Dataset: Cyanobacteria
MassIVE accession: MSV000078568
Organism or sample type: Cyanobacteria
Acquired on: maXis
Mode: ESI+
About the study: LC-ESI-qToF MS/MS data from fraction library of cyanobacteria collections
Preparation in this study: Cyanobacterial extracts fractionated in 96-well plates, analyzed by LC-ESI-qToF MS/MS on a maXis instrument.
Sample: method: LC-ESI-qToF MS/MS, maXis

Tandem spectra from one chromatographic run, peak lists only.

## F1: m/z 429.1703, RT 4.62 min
• 427.3644, 7
• 426.3569, 7
• 412.1065, 7
• 409.3515, 8
• 406.1844, 6
• 395.8340, 9
• 383.3613, 7
• 353.2122, 10
• 349.1726, 8
• 329.1832, 9
• 312.2959, 21
• 311.2933, 46
• 291.1889, 7
• 282.1111, 7
• 281.1119, 15
• 273.2166, 6
• 212.0371, 20
• 211.0326, 100
• 195.0086, 7
• 193.1951, 7
• 143.0798, 7
• 135.0396, 7

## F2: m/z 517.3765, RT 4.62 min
• 515.3199, 100
• 515.1873, 53
• 514.3292, 73
• 481.1682, 67
• 480.1515, 51
• 438.3499, 52
• 430.1792, 69
• 407.1799, 76
• 365.2682, 61
• 353.2003, 57
• 347.1732, 61
• 298.0006, 65
• 291.1006, 51
• 286.2649, 61
• 273.0521, 79
• 262.1037, 55
• 245.0672, 72
• 242.8879, 65
• 240.1135, 63
• 224.9901, 71
• 177.1225, 63
• 127.0771, 77

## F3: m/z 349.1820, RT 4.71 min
• 349.1784, 100
• 347.2179, 5
• 329.2339, 6
• 279.1073, 6
• 271.3217, 6
• 270.3120, 16
• 269.3191, 5
• 260.1805, 6
• 245.9061, 7
• 219.1397, 6
• 215.1060, 6
• 210.1099, 6
• 179.9976, 6

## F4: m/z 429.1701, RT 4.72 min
• 427.2741, 4
• 426.7189, 4
• 419.1833, 4
• 367.1805, 4
• 353.1996, 5
• 349.2181, 4
• 336.2225, 4
• 331.2183, 8
• 311.2939, 23
• 283.3127, 4
• 281.1083, 11
• 272.1354, 6
• 269.1819, 4
• 252.0963, 4
• 226.9571, 4
• 212.0369, 10
• 211.0336, 100
• 181.0218, 4
• 151.1469, 4
• 147.0785, 4
• 139.0800, 4
• 120.9360, 5

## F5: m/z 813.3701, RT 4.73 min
• 649.4333, 5
• 624.3154, 6
• 622.2731, 6
• 601.2339, 6
• 583.2453, 6
• 540.2076, 6
• 434.2303, 5
• 431.1693, 6
• 430.1659, 23
• 429.2169, 11
• 429.1642, 91
• 427.2317, 7
• 427.1754, 5
• 304.2763, 5
• 281.1094, 11
• 270.3162, 5
• 258.1177, 5
• 212.0363, 18
• 211.0337, 100
• 192.2116, 7
• 175.1073, 5
• 143.0703, 5

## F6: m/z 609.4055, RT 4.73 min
• 609.3967, 100
• 607.4238, 11
• 607.2338, 11
• 606.4297, 11
• 539.2424, 10
• 533.2078, 8
• 506.2278, 11
• 472.2241, 7
• 463.0965, 8
• 460.7438, 7
• 451.3454, 7
• 415.7390, 7
• 385.2070, 7
• 353.2049, 11
• 347.2528, 7
• 311.1296, 8
• 247.1155, 7
• 223.0551, 7
• 208.9661, 8
• 207.0314, 8
• 198.0808, 7
• 147.1654, 7

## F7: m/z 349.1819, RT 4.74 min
• 349.1768, 100
• 347.1909, 4
• 347.1526, 4
• 347.1007, 4
• 322.2151, 4
• 315.7491, 4
• 315.2860, 5
• 307.2191, 5
• 272.1058, 5
• 271.3188, 3
• 270.3156, 3
• 269.1100, 4
• 249.1062, 4
• 235.1708, 4
• 229.2747, 4
• 159.0094, 4
• 142.0152, 5
• 139.9992, 4

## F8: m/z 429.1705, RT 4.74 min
• 429.1667, 25
• 427.2411, 4
• 414.3116, 3
• 401.1980, 4
• 400.7994, 4
• 393.3445, 4
• 392.3177, 4
• 388.2364, 4
• 349.1798, 3
• 347.3380, 3
• 337.3621, 4
• 312.2946, 7
• 311.2903, 25
• 281.1124, 10
• 276.2748, 4
• 212.0384, 10
• 211.0330, 100
• 193.1924, 3
• 147.0808, 3
• 131.0452, 5
• 130.9541, 4
• 121.1024, 4

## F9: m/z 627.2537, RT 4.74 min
• 625.2607, 100
• 624.2927, 16
• 607.2548, 16
• 581.2438, 15
• 568.2222, 43
• 567.2162, 27
• 548.2375, 17
• 547.2158, 23
• 541.2418, 22
• 540.2382, 47
• 523.2330, 20
• 506.2219, 20
• 505.2250, 18
• 504.2102, 17
• 496.2416, 21
• 476.2129, 15
• 468.2172, 19
• 454.1930, 18
• 453.1942, 16
• 451.2353, 19
• 353.1934, 15
• 282.2833, 14

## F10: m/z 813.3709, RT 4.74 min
• 811.5359, 17
• 809.5367, 9
• 623.3509, 7
• 623.2776, 7
• 515.2462, 7
• 485.1978, 7
• 465.3907, 8
• 433.1775, 9
• 432.1700, 9
• 431.1697, 8
• 430.1668, 37
• 429.1634, 95
• 428.1714, 7
• 390.2665, 7
• 387.2213, 7
• 382.2711, 10
• 373.1771, 9
• 365.2265, 7
• 281.1111, 14
• 219.1750, 7
• 212.0390, 25
• 211.0331, 100

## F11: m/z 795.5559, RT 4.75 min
• 793.3657, 8
• 792.3749, 7
• 491.2005, 10
• 481.2513, 7
• 470.2121, 7
• 413.1985, 10
• 412.2262, 14
• 411.2132, 18
• 410.1920, 10
• 409.1869, 18
• 408.1876, 42
• 407.1814, 100
• 382.2720, 13
• 287.2390, 7
• 259.1638, 7
• 259.1317, 15
• 242.1228, 9
• 241.1183, 51
• 221.0649, 7
• 219.1362, 8
• 190.0553, 17
• 189.0501, 32

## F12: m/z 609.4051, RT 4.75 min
• 607.4271, 82
• 606.4261, 100
• 590.5114, 41
• 523.2828, 44
• 523.2330, 53
• 518.7398, 39
• 499.2038, 40
• 490.2217, 36
• 474.2951, 37
• 473.3333, 39
• 382.2711, 38
• 368.1116, 41
• 349.2398, 44
• 315.2648, 40
• 285.2422, 36
• 284.1474, 44
• 271.1581, 47
• 255.1105, 37
• 253.1402, 45
• 219.1332, 72
• 149.1203, 41
• 105.0671, 44

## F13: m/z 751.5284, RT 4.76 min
• 751.5175, 100
• 749.3740, 2
• 748.5557, 1
• 748.5063, 1
• 737.1966, 1
• 722.2447, 1
• 712.3803, 1
• 711.3788, 1
• 709.3756, 3
• 653.1615, 1
• 425.2123, 1
• 389.1672, 1
• 382.2734, 1
• 372.1655, 1
• 371.1612, 15
• 366.2847, 1
• 225.1496, 1
• 219.1358, 3
• 177.0193, 1
• 175.1547, 1
• 149.0620, 1
• 125.0903, 1

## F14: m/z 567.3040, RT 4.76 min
• 565.3688, 100
• 565.2750, 31
• 550.2819, 10
• 549.2730, 18
• 548.5447, 11
• 540.3035, 9
• 539.2985, 18
• 537.2383, 10
• 510.2568, 9
• 509.2542, 15
• 507.2771, 15
• 507.2362, 9
• 494.2694, 28
• 493.2617, 10
• 480.2496, 17
• 479.2401, 17
• 465.2292, 9
• 423.2313, 9
• 422.2397, 16
• 421.2341, 41
• 407.2218, 12
• 236.2341, 8

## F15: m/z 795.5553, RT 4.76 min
• 795.5436, 100
• 793.5591, 3
• 793.4710, 3
• 777.3730, 2
• 592.7528, 2
• 580.2640, 2
• 467.3722, 2
• 418.1692, 3
• 412.2185, 3
• 411.2121, 7
• 409.1918, 4
• 408.1851, 4
• 407.1807, 14
• 382.2800, 2
• 338.2291, 3
• 259.1245, 4
• 242.1212, 4
• 241.1223, 4
• 235.1280, 2
• 223.9030, 3
• 190.0516, 2
• 189.0515, 3

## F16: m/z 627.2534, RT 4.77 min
• 625.2661, 100
• 624.2913, 44
• 623.2866, 14
• 611.5798, 12
• 609.2717, 11
• 604.7479, 11
• 575.2216, 11
• 568.2244, 11
• 563.2510, 16
• 562.2484, 22
• 551.2133, 12
• 549.2075, 16
• 540.2339, 39
• 538.2135, 13
• 521.2118, 11
• 507.2152, 12
• 506.2354, 19
• 505.2543, 12
• 480.2105, 11
• 469.2156, 11
• 424.8934, 13
• 318.1539, 13

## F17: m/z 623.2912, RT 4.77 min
• 623.2861, 100
• 621.4769, 5
• 575.2228, 9
• 565.2290, 7
• 564.2634, 7
• 563.2659, 26
• 562.2507, 21
• 561.2462, 65
• 540.2281, 8
• 538.2026, 6
• 534.2516, 11
• 533.2589, 9
• 523.1863, 8
• 518.2504, 6
• 517.2574, 8
• 495.2437, 8
• 494.1886, 5
• 493.1848, 6
• 477.2298, 5
• 473.2221, 6
• 467.2001, 6
• 405.4064, 6

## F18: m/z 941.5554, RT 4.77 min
• 941.5425, 100
• 939.5548, 8
• 939.5028, 10
• 773.5045, 7
• 745.9009, 8
• 669.3496, 7
• 635.4796, 7
• 633.3489, 15
• 632.3351, 7
• 605.2325, 12
• 603.2267, 7
• 523.2692, 10
• 520.2414, 7
• 497.2313, 7
• 496.2598, 7
• 458.2734, 7
• 449.2641, 7
• 432.8089, 9
• 349.1654, 10
• 313.2858, 7
• 239.2415, 7
• 158.9605, 8

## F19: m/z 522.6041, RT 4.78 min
• 520.5970, 58
• 519.3384, 80
• 463.2635, 50
• 462.1290, 50
• 459.1345, 58
• 458.1627, 53
• 421.2191, 62
• 408.7599, 61
• 395.2285, 57
• 388.2521, 53
• 383.1589, 68
• 353.0627, 68
• 317.2079, 51
• 309.0827, 100
• 308.2295, 55
• 259.1125, 50
• 243.1169, 65
• 219.1402, 53
• 208.9702, 62
• 171.0644, 50
• 115.0089, 55
• 111.0500, 62

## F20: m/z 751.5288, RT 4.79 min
• 749.5682, 23
• 749.5576, 24
• 747.5696, 30
• 742.3831, 21
• 732.3091, 26
• 710.3777, 22
• 709.3789, 31
• 669.3191, 20
• 619.3029, 25
• 600.7267, 22
• 555.2401, 24
• 523.3702, 31
• 429.1540, 27
• 372.1682, 49
• 371.1618, 100
• 361.2079, 20
• 358.0543, 20
• 348.2838, 34
• 313.2694, 28
• 281.1428, 21
• 272.1093, 22
• 117.1059, 22

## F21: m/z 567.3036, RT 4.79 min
• 567.2961, 100
• 565.3696, 63
• 565.2511, 7
• 549.2975, 6
• 548.5334, 7
• 540.2997, 6
• 534.2628, 5
• 519.1367, 4
• 510.2540, 13
• 509.2616, 12
• 507.2804, 4
• 498.2662, 5
• 496.2601, 5
• 494.2689, 8
• 481.2495, 6
• 480.2443, 5
• 479.2432, 9
• 467.2815, 6
• 465.2448, 6
• 447.2195, 6
• 278.2828, 6
• 158.0735, 4

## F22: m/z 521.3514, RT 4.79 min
• 521.3445, 100
• 519.3799, 7
• 519.3379, 11
• 518.3712, 15
• 508.7209, 7
• 477.1648, 6
• 458.1416, 7
• 451.1323, 6
• 421.2084, 11
• 407.1795, 6
• 381.1902, 6
• 360.2156, 6
• 248.9788, 6
• 243.1196, 9
• 241.0831, 6
• 235.1129, 6
• 225.1139, 6
• 189.0405, 6
• 171.0610, 7
• 135.1184, 7
• 125.1349, 7
• 111.0395, 6

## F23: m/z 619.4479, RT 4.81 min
• 619.4387, 100
• 573.2488, 3
• 564.2640, 3
• 563.2615, 6
• 562.2473, 3
• 561.2487, 26
• 549.2066, 2
• 548.2415, 3
• 543.2768, 2
• 534.2556, 2
• 533.2441, 3
• 530.2172, 3
• 507.3661, 2
• 487.2269, 2
• 485.2725, 2
• 467.3380, 2
• 461.2311, 3
• 459.0196, 2
• 454.2052, 2
• 437.2384, 2
• 233.2215, 2
• 151.0833, 2

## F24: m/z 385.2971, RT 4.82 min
• 383.2770, 100
• 380.2853, 38
• 362.0348, 51
• 355.7381, 65
• 340.2197, 43
• 322.3152, 51
• 319.1607, 39
• 318.2653, 42
• 310.1335, 50
• 309.2029, 30
• 307.2220, 52
• 278.1107, 42
• 251.1303, 51
• 246.1810, 42
• 220.1365, 52
• 163.0492, 42
• 151.0319, 42
• 149.1374, 70
• 122.0967, 46
• 111.1150, 63
• 102.0574, 43
• 100.0765, 41

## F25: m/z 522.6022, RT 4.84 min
• 522.5944, 100
• 520.4092, 7
• 520.2338, 10
• 519.4062, 8
• 508.4512, 9
• 486.8035, 13
• 474.1736, 7
• 443.1510, 7
• 438.8752, 8
• 365.1389, 7
• 339.2950, 8
• 318.2153, 8
• 317.2220, 11
• 296.2954, 9
• 282.9977, 7
• 247.1717, 8
• 242.9872, 7
• 225.0032, 7
• 210.0838, 8
• 148.8457, 9
• 142.9322, 9
• 133.0854, 9

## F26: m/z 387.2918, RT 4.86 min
• 387.2867, 100
• 385.2955, 8
• 385.1747, 27
• 355.7718, 5
• 349.1804, 4
• 347.2694, 6
• 343.7076, 6
• 339.2291, 5
• 334.2074, 4
• 323.1125, 6
• 310.6909, 5
• 297.1218, 5
• 286.3088, 5
• 274.1452, 4
• 272.1092, 7
• 271.0759, 5
• 264.8823, 4
• 252.1026, 7
• 230.1103, 5
• 135.0582, 6
• 101.0025, 5
• 45.9535, 5

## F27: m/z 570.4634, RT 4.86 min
• 568.3514, 20
• 568.2993, 44
• 567.3633, 28
• 567.3278, 20
• 567.2878, 36
• 566.8890, 15
• 555.2343, 17
• 554.4353, 15
• 553.4344, 21
• 536.5374, 18
• 509.2480, 18
• 477.2263, 24
• 460.1416, 14
• 440.7161, 16
• 372.2276, 36
• 371.2253, 100
• 348.1769, 14
• 296.2956, 14
• 234.0733, 14
• 220.1810, 15
• 177.1068, 14
• 133.0924, 15

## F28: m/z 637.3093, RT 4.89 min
• 635.4106, 41
• 634.4280, 22
• 621.2729, 26
• 603.2871, 19
• 591.2617, 25
• 576.2345, 27
• 575.2283, 30
• 565.2629, 19
• 564.2711, 25
• 563.2664, 36
• 562.2490, 55
• 561.2469, 100
• 546.2613, 20
• 540.2345, 22
• 534.2238, 20
• 533.2328, 22
• 517.2617, 40
• 511.2416, 24
• 496.2409, 22
• 405.1426, 18
• 281.2463, 19
• 256.1544, 18

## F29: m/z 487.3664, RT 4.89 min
• 487.3591, 100
• 485.4699, 4
• 485.3434, 10
• 485.1119, 6
• 429.3875, 4
• 427.7723, 4
• 411.2145, 3
• 404.6941, 3
• 399.4023, 3
• 390.2117, 4
• 383.1552, 3
• 359.2649, 3
• 343.2220, 3
• 340.6898, 3
• 317.6904, 4
• 305.1475, 3
• 267.2068, 4
• 264.1573, 4
• 230.9082, 3
• 201.0472, 4
• 155.0106, 3
• 103.0774, 3

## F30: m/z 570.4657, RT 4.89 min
• 568.2933, 19
• 567.4656, 12
• 567.2918, 31
• 556.2465, 15
• 555.2314, 28
• 549.5239, 14
• 457.6902, 13
• 423.2889, 13
• 422.1758, 13
• 402.3033, 13
• 381.1553, 13
• 372.2307, 26
• 371.2267, 100
• 327.2688, 15
• 314.1775, 12
• 283.2659, 13
• 265.1643, 12
• 255.0852, 13
• 176.0727, 17
• 161.1361, 13
• 142.9347, 12
• 133.0839, 26

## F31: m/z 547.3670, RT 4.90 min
• 547.3591, 81
• 545.3604, 42
• 544.3521, 17
• 533.2590, 58
• 523.2665, 85
• 505.2664, 29
• 493.2586, 16
• 492.2468, 18
• 479.2343, 22
• 478.2342, 18
• 477.2313, 22
• 464.2350, 16
• 463.2115, 100
• 462.2362, 15
• 461.2314, 75
• 451.2504, 16
• 450.2423, 27
• 449.1994, 24
• 448.2652, 17
• 421.2055, 43
• 392.6729, 16
• 237.1437, 15

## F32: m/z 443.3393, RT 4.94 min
• 443.3331, 100
• 441.3453, 7
• 436.7099, 6
• 426.2832, 6
• 422.2983, 6
• 407.2203, 6
• 401.2539, 7
• 377.3103, 6
• 371.1499, 6
• 364.2877, 6
• 322.7334, 7
• 317.2044, 5
• 314.6926, 9
• 309.2123, 8
• 304.8877, 5
• 296.2928, 4
• 254.9103, 5
• 248.0550, 6
• 198.8772, 7
• 109.1008, 6

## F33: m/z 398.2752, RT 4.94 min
• 398.2699, 100
• 396.3096, 9
• 363.3083, 9
• 347.2862, 10
• 338.8260, 9
• 332.2304, 9
• 331.2180, 17
• 295.1148, 9
• 289.2937, 10
• 274.1683, 9
• 270.1723, 8
• 251.1681, 13
• 240.9996, 12
• 240.0766, 10
• 234.9420, 11
• 217.0763, 9
• 206.0789, 9
• 165.0886, 11
• 161.0653, 10
• 119.0914, 11
• 113.0705, 9
• 106.0466, 9

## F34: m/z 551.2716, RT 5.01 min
• 551.2641, 100
• 548.8613, 7
• 538.0136, 5
• 534.2632, 5
• 533.2533, 5
• 505.2549, 5
• 502.1609, 5
• 479.2189, 5
• 463.2174, 11
• 460.2312, 5
• 458.8403, 5
• 450.2307, 5
• 447.1868, 5
• 435.2013, 5
• 434.1805, 5
• 419.2974, 5
• 371.2311, 5
• 359.6716, 5
• 289.1142, 5
• 248.1522, 5
• 196.1359, 6
• 133.0671, 6

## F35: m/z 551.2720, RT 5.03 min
• 549.2394, 70
• 548.8702, 50
• 533.2390, 49
• 528.8427, 52
• 523.2716, 67
• 522.2325, 54
• 507.2669, 57
• 497.2842, 61
• 478.2324, 80
• 477.2182, 100
• 470.7761, 55
• 463.2174, 50
• 461.2490, 88
• 460.2324, 50
• 450.1924, 66
• 449.2347, 100
• 409.2507, 51
• 371.2157, 86
• 223.1411, 71
• 168.0657, 54
• 133.0854, 49
• 120.0838, 50

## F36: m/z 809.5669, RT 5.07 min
• 809.5569, 100
• 808.0519, 10
• 807.4637, 14
• 681.1569, 9
• 620.8685, 10
• 605.4821, 10
• 603.1746, 12
• 600.7409, 10
• 583.2931, 11
• 556.2625, 9
• 544.7329, 11
• 542.1625, 9
• 469.2791, 9
• 467.1914, 9
• 389.1819, 9
• 362.1254, 10
• 355.0737, 10
• 315.0845, 10
• 265.1543, 10
• 252.1088, 10
• 239.2384, 12
• 158.9654, 9

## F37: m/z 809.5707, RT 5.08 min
• 794.8448, 67
• 793.5267, 67
• 793.4819, 71
• 766.5400, 63
• 744.9009, 82
• 677.2460, 63
• 662.2470, 64
• 639.2883, 78
• 638.8002, 63
• 633.4502, 66
• 535.3162, 63
• 454.1965, 62
• 398.2573, 64
• 393.1855, 63
• 363.1109, 71
• 362.9310, 100
• 350.1107, 63
• 331.2224, 67
• 314.2725, 69
• 275.1842, 62
• 198.9697, 74
• 146.1001, 63

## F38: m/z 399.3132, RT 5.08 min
• 380.3783, 35
• 380.3279, 35
• 379.3154, 34
• 370.2799, 34
• 351.2064, 34
• 345.2343, 37
• 343.6865, 46
• 332.2293, 39
• 331.2187, 100
• 322.2650, 36
• 320.2317, 35
• 302.2452, 35
• 294.7183, 35
• 287.1367, 39
• 286.3189, 34
• 267.0960, 41
• 255.0056, 47
• 226.9420, 44
• 220.1426, 38
• 212.9989, 38
• 185.0283, 38
• 164.9659, 44

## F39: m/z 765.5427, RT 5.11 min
• 765.5315, 100
• 763.5746, 3
• 763.3211, 2
• 763.2589, 2
• 762.7586, 2
• 752.6245, 2
• 746.5258, 2
• 677.1747, 2
• 661.3507, 2
• 593.2239, 2
• 568.7573, 2
• 488.2624, 2
• 440.8077, 2
• 424.9525, 2
• 411.2221, 2
• 409.1582, 2
• 298.1277, 2
• 291.2127, 2
• 265.1672, 2
• 264.9372, 2
• 226.9538, 2
• 187.1242, 2

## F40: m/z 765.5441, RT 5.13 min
• 763.4838, 85
• 762.6937, 73
• 735.9008, 63
• 701.8410, 64
• 678.4436, 66
• 650.5754, 64
• 631.1274, 75
• 584.2555, 100
• 583.2562, 61
• 542.4875, 61
• 526.2103, 81
• 507.1555, 63
• 474.2954, 67
• 464.1425, 69
• 375.1717, 70
• 361.3157, 63
• 303.1804, 61
• 273.1858, 64
• 262.2523, 66
• 256.1226, 63
• 237.2173, 61
• 224.7498, 79

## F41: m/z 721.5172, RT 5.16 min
• 719.5378, 88
• 719.3992, 62
• 719.0881, 78
• 714.7123, 63
• 706.5157, 75
• 676.3979, 72
• 670.4686, 79
• 661.2139, 62
• 659.1070, 82
• 631.6681, 62
• 618.4025, 65
• 559.2813, 63
• 551.0045, 63
• 535.2481, 82
• 488.2811, 71
• 485.2449, 62
• 447.9201, 68
• 444.2755, 62
• 325.0800, 72
• 313.2154, 62
• 290.1139, 71
• 241.1421, 100

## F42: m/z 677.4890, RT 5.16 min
• 677.4821, 100
• 675.4526, 2
• 675.2131, 2
• 620.8251, 2
• 598.3881, 2
• 501.2656, 2
• 497.1522, 2
• 482.4929, 2
• 447.1875, 2
• 445.3543, 2
• 335.2238, 2
• 331.1005, 2
• 321.2980, 2
• 320.1752, 2
• 309.2932, 2
• 299.3495, 2
• 272.9507, 2
• 222.2476, 2
• 209.0930, 2
• 200.9514, 2
• 157.1142, 2
• 121.0982, 2

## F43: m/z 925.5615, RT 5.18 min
• 925.5503, 100
• 924.0168, 8
• 923.4044, 12
• 923.0128, 32
• 922.2350, 10
• 922.0073, 100
• 893.4151, 8
• 699.3809, 8
• 632.3665, 9
• 631.3142, 16
• 585.4445, 8
• 517.3496, 8
• 516.8699, 9
• 465.3568, 8
• 374.2009, 10
• 339.2624, 8
• 313.2676, 11
• 285.2425, 12
• 285.1517, 8
• 242.9379, 7
• 239.0571, 8
• 148.1183, 8

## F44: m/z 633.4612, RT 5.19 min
• 633.4543, 100
• 631.5327, 3
• 631.4230, 4
• 630.5983, 3
• 618.2684, 3
• 614.6265, 3
• 591.3974, 3
• 588.2458, 3
• 552.5563, 3
• 547.1984, 3
• 535.2570, 5
• 486.2554, 3
• 462.7500, 2
• 462.6944, 3
• 409.1467, 2
• 335.3256, 3
• 251.1998, 2
• 163.1026, 3
• 160.0843, 3
• 158.9707, 3
• 151.1103, 3
• 150.1405, 3

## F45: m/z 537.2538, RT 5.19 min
• 537.2499, 100
• 535.4918, 3
• 535.2295, 12
• 510.2581, 9
• 509.2568, 12
• 507.2354, 3
• 506.2059, 4
• 464.2107, 4
• 463.2094, 4
• 449.1962, 5
• 437.2274, 8
• 436.2239, 5
• 422.2073, 5
• 416.7788, 4
• 409.2437, 6
• 407.1922, 4
• 330.1413, 3
• 298.0216, 3
• 278.2570, 3
• 253.1277, 3
• 213.0398, 3
• 123.1238, 3

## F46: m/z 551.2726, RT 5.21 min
• 549.2426, 29
• 534.3213, 22
• 534.2570, 63
• 533.2552, 100
• 524.2720, 32
• 523.2748, 73
• 522.2254, 27
• 507.1924, 21
• 480.2576, 20
• 477.2347, 22
• 474.2325, 27
• 464.2188, 22
• 463.2105, 45
• 461.2332, 52
• 460.2253, 39
• 452.2265, 27
• 446.2054, 24
• 435.2169, 21
• 435.1784, 23
• 433.2435, 24
• 421.2456, 27
• 407.2231, 21

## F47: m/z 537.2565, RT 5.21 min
• 535.2297, 52
• 534.4189, 16
• 510.2586, 100
• 509.2512, 98
• 507.2386, 16
• 482.2614, 20
• 481.2551, 57
• 464.2139, 16
• 450.1934, 33
• 449.1992, 51
• 438.2355, 26
• 437.2303, 28
• 436.2258, 31
• 435.2178, 18
• 422.2780, 15
• 422.2281, 18
• 421.2018, 33
• 409.2392, 48
• 407.1839, 31
• 393.1813, 19
• 364.0979, 17
• 127.0727, 15

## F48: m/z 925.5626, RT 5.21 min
• 923.6830, 11
• 923.4207, 12
• 923.0091, 40
• 922.0053, 100
• 921.6423, 8
• 881.5148, 9
• 790.9950, 8
• 789.9880, 9
• 760.4086, 7
• 722.0418, 9
• 710.3981, 8
• 631.3773, 8
• 583.2687, 11
• 553.1597, 8
• 541.0743, 7
• 533.3934, 8
• 449.2728, 8
• 334.2512, 8
• 332.8916, 7
• 313.2761, 8
• 211.2077, 8
• 182.9951, 7

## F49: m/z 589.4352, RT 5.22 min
• 589.4268, 100
• 587.3623, 3
• 587.2853, 2
• 578.2668, 1
• 526.1553, 2
• 512.2870, 1
• 447.2164, 2
• 424.3705, 2
• 409.3438, 3
• 399.7205, 2
• 394.2125, 1
• 319.1714, 1
• 303.1942, 2
• 235.0213, 1
• 226.9392, 2
• 216.9210, 1
• 214.1218, 1
• 209.0525, 1
• 200.1282, 2
• 196.1723, 2
• 177.0962, 2
• 135.0166, 2

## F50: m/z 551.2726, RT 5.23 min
• 549.3115, 9
• 549.2473, 100
• 536.5400, 11
• 534.2590, 35
• 533.2552, 53
• 523.2706, 24
• 523.2215, 14
• 522.2314, 12
• 521.2513, 26
• 507.1891, 10
• 494.2676, 15
• 463.2120, 10
• 462.2393, 17
• 461.2285, 29
• 460.2212, 12
• 451.2483, 18
• 450.2446, 10
• 448.2607, 9
• 433.2042, 10
• 421.2436, 10
• 421.2042, 23
• 419.1833, 10

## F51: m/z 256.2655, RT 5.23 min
• 256.2619, 100
• 221.1448, 7
• 207.1792, 6
• 193.9650, 6
• 185.9989, 5
• 172.1021, 5
• 170.1519, 6
• 160.9794, 5
• 142.1529, 7
• 134.9518, 5
• 133.0993, 5
• 125.0926, 6
• 119.0829, 6
• 109.1100, 6
• 102.0884, 6
• 95.0830, 5

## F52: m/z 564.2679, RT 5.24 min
• 564.2718, 70
• 561.3986, 38
• 550.2355, 44
• 549.2474, 41
• 539.2647, 52
• 535.2289, 29
• 524.2571, 33
• 523.2659, 100
• 521.2554, 38
• 495.2733, 40
• 480.2521, 39
• 476.2038, 40
• 465.2231, 39
• 372.2589, 27
• 371.2228, 71
• 362.9165, 37
• 285.2562, 29
• 282.1313, 35
• 265.1739, 27
• 226.9506, 70
• 133.0841, 56
• 131.0863, 27

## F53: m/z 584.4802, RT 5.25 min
• 584.4734, 63
• 582.3572, 32
• 581.3566, 18
• 581.2988, 17
• 579.2482, 17
• 575.1789, 16
• 567.4720, 17
• 543.7581, 20
• 537.9998, 16
• 520.2505, 20
• 436.1693, 15
• 372.2313, 23
• 371.2256, 100
• 367.1347, 16
• 313.2819, 18
• 218.1127, 15
• 214.9905, 16
• 177.1107, 17
• 156.9294, 15
• 133.0907, 17
• 111.1192, 16
• 108.0420, 20

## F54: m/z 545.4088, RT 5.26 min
• 542.4224, 36
• 538.8174, 35
• 521.2565, 100
• 518.2505, 34
• 493.2634, 89
• 451.1013, 43
• 449.2263, 52
• 434.2553, 36
• 433.2001, 39
• 431.3114, 33
• 429.1853, 35
• 396.2740, 38
• 395.2484, 32
• 350.1930, 39
• 349.1821, 35
• 328.2056, 32
• 311.2947, 32
• 305.1362, 34
• 256.0875, 38
• 171.0150, 37
• 141.0989, 38
• 105.0671, 34

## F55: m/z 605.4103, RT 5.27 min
• 605.4059, 24
• 591.2582, 98
• 577.2416, 34
• 559.2318, 88
• 550.2543, 100
• 549.2466, 37
• 532.2467, 21
• 531.2400, 73
• 521.2529, 47
• 517.2199, 28
• 515.2458, 23
• 513.2273, 19
• 504.2446, 19
• 503.2404, 47
• 487.2016, 28
• 486.2008, 23
• 485.2304, 25
• 478.2345, 26
• 477.2260, 41
• 476.2209, 45
• 475.2228, 17
• 459.2108, 23

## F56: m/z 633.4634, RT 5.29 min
• 631.7604, 12
• 631.6725, 5
• 631.5625, 5
• 631.3381, 5
• 631.2525, 100
• 625.7488, 7
• 581.2110, 11
• 578.2595, 6
• 547.6639, 5
• 547.4171, 5
• 538.2294, 7
• 537.2347, 18
• 477.2661, 5
• 475.2131, 6
• 470.2426, 6
• 373.1851, 6
• 362.9261, 9
• 350.2749, 5
• 327.2148, 6
• 299.1909, 5
• 280.2758, 5
• 189.1364, 7

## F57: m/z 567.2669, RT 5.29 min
• 565.2543, 55
• 550.2416, 52
• 549.2408, 93
• 539.2563, 51
• 524.2660, 60
• 523.2724, 90
• 521.2566, 55
• 496.2690, 40
• 494.2625, 56
• 476.2126, 51
• 465.2346, 54
• 451.2056, 40
• 450.2676, 38
• 432.1966, 38
• 421.2031, 45
• 407.2125, 71
• 405.2068, 48
• 391.2071, 41
• 371.2272, 100
• 264.2706, 62
• 206.1905, 36
• 177.1080, 56

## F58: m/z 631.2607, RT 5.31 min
• 628.8745, 55
• 628.5781, 81
• 628.3804, 77
• 627.2699, 55
• 611.5797, 76
• 610.5782, 95
• 582.2223, 68
• 581.2181, 78
• 573.2446, 61
• 572.2381, 60
• 571.2245, 56
• 567.2692, 52
• 543.1892, 56
• 542.7471, 95
• 540.2104, 53
• 537.2136, 79
• 518.2372, 52
• 491.2324, 88
• 482.1953, 57
• 282.2794, 100
• 246.0343, 52
• 135.1184, 52

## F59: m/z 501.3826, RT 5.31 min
• 501.3752, 100
• 498.5166, 2
• 486.2378, 3
• 446.5056, 3
• 414.1459, 2
• 407.1683, 3
• 375.1371, 3
• 349.1279, 2
• 341.2706, 3
• 305.1568, 3
• 297.0363, 3
• 226.9458, 2
• 188.0622, 4

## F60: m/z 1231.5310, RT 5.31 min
• 910.1559, 4
• 908.8954, 4
• 718.5166, 4
• 632.2592, 4
• 626.2625, 6
• 625.2587, 20
• 624.2515, 46
• 623.5204, 5
• 623.2487, 100
• 612.2700, 4
• 611.2806, 8
• 610.2744, 28
• 609.2695, 56
• 608.9471, 5
• 591.2648, 7
• 563.2174, 5
• 553.1786, 4
• 548.7498, 4
• 538.2385, 4
• 536.2423, 5
• 519.2390, 5
• 302.1382, 4
